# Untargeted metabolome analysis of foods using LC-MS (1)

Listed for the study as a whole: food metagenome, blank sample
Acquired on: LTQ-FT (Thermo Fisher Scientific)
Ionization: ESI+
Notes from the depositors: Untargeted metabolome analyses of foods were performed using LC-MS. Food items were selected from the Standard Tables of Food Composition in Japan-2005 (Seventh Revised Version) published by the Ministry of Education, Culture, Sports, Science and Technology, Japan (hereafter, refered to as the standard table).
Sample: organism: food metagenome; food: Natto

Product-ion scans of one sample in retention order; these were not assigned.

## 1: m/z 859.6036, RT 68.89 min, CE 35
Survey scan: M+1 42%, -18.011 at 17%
469.4468	10
550.4857	11
581.3475	20
615.5225	21
653.7553	26
657.3223	10
676.1736	14
682.4796	37
683.3342	24
688.5497	12
709.2714	38
726.0746	45
727.7181	27
744.0349	21
799.3010	68
827.6620	10
840.7877	11
841.8958	100

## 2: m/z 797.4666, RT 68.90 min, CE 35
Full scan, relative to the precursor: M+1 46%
405.4403	8
423.3677	44
441.3557	59
581.4013	22
599.3066	100
617.0412	16

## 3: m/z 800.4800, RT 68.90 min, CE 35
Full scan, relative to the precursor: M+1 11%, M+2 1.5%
406.8308	8
423.2897	22
424.3162	27
425.3824	32
426.3594	7
441.3768	28
442.3018	28
443.3616	51
444.3798	12
583.4374	20
584.5580	8
599.3469	34
600.2712	59
601.3275	100
602.4286	52
618.1548	11
619.1019	19
620.2591	12

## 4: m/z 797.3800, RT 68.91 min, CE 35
405.4570	8
423.4274	46
441.3654	58
581.4330	20
599.3809	100
617.2745	15

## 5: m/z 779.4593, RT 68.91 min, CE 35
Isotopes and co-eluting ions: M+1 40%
241.2643	7
405.3185	13
423.3124	65
431.4878	10
441.1079	4
581.3935	100
599.2193	34
761.3537	7

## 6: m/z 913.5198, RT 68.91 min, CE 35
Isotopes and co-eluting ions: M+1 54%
356.1320	46
409.2368	45
425.9089	84
427.1289	65
468.1319	56
498.1109	45
498.9777	46
574.2034	68
709.1965	59
713.1367	47
771.1852	87
774.5254	75
776.6307	67
821.9421	48
851.4036	39
870.7383	100
878.9101	59
896.7509	92

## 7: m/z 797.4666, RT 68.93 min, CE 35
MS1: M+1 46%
405.4493	7
423.2999	43
441.2739	53
581.3701	19
599.2765	100
617.1822	16

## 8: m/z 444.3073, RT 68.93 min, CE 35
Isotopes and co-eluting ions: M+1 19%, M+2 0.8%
301.3330	24
327.2560	61
398.3621	27
426.2652	100

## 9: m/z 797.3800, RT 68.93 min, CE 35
405.4473	7
423.3246	45
441.2947	55
581.4516	21
599.3582	100
617.0278	21

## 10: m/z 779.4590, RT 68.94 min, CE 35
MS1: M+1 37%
350.1288	24
359.9551	20
405.4276	47
423.4858	12
457.7098	17
575.5067	14
581.5721	41
666.5247	41
686.0850	71
742.9730	18
760.2567	100
770.0063	35

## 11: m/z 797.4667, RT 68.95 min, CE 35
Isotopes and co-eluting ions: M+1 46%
405.4468	7
423.3421	44
441.4059	57
581.3747	19
599.3876	100
617.0366	20

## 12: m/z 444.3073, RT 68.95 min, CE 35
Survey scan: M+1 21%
301.3326	23
327.3315	60
398.2862	27
426.2896	100
